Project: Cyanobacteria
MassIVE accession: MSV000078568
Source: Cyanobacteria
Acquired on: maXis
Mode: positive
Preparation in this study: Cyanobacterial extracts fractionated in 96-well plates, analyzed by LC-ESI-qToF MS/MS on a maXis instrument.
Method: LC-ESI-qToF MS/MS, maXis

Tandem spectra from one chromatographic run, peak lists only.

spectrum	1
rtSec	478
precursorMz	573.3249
152.1093 (164)
180.1046 (198)
234.1093 (179)
246.1108 (1000)
247.1156 (424)
277.1498 (202)
304.2631 (226)
332.6866 (159)
537.3318 (329)
538.3314 (367)
//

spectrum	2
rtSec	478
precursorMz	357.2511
109.0970 (607)
178.0077 (671)
233.2245 (582)
247.2412 (987)
251.2378 (987)
266.2656 (671)
269.1521 (797)
282.2756 (1000)
316.2043 (582)
340.0091 (620)
//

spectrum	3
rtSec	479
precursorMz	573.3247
139.0735 (262)
149.0592 (348)
246.1130 (1000)
247.1217 (306)
304.2503 (135)
379.1645 (128)
476.2547 (214)
515.3410 (137)
531.3535 (121)
537.3293 (248)
//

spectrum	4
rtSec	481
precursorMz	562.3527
176.0684 (182)
241.1054 (326)
242.1056 (101)
338.1557 (776)
339.1543 (214)
404.2817 (103)
427.2620 (165)
559.2913 (1000)
559.3706 (157)
560.2933 (510)
//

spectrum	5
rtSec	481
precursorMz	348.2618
142.0918 (581)
184.1113 (500)
195.2117 (541)
297.9567 (469)
312.7054 (490)
327.2630 (591)
328.2391 (510)
329.2454 (428)
333.1737 (530)
346.2424 (1000)
//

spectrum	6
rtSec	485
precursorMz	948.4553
183.1217 (633)
224.0979 (671)
255.2118 (721)
337.2892 (645)
346.1002 (607)
545.2791 (696)
716.3095 (886)
747.3611 (734)
848.3244 (1000)
930.4298 (696)
//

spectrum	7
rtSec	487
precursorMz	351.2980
129.0790 (205)
130.0187 (185)
179.1805 (189)
207.0261 (197)
227.1282 (185)
300.2274 (197)
310.2367 (193)
337.3159 (594)
348.2505 (209)
349.1859 (1000)
//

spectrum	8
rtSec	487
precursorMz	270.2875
111.0823 (407)
116.1073 (463)
135.0017 (389)
156.1765 (389)
160.1268 (426)
171.0775 (398)
185.0762 (454)
228.2269 (1000)
229.2349 (481)
252.0944 (509)
//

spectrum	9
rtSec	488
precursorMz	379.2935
101.0037 (347)
122.0926 (333)
133.0625 (355)
195.1201 (347)
226.9528 (489)
303.2409 (347)
304.2530 (581)
362.2816 (489)
377.1870 (340)
377.3029 (1000)
//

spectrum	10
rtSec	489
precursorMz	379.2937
277.1487 (591)
289.2303 (591)
304.2527 (820)
337.1946 (735)
350.2619 (591)
362.7056 (591)
376.3181 (1000)
376.7747 (663)
377.3087 (795)
377.7792 (651)
//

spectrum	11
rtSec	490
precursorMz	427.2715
97.0621 (276)
149.1323 (296)
158.9634 (291)
239.1162 (255)
241.2127 (276)
287.1901 (245)
315.1585 (327)
388.2721 (260)
424.7723 (276)
425.3235 (1000)
//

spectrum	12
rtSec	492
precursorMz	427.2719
197.0750 (120)
229.0744 (115)
268.0594 (124)
327.1647 (111)
339.2021 (113)
388.3454 (111)
391.2835 (1000)
392.2839 (293)
424.2856 (124)
425.3014 (275)
//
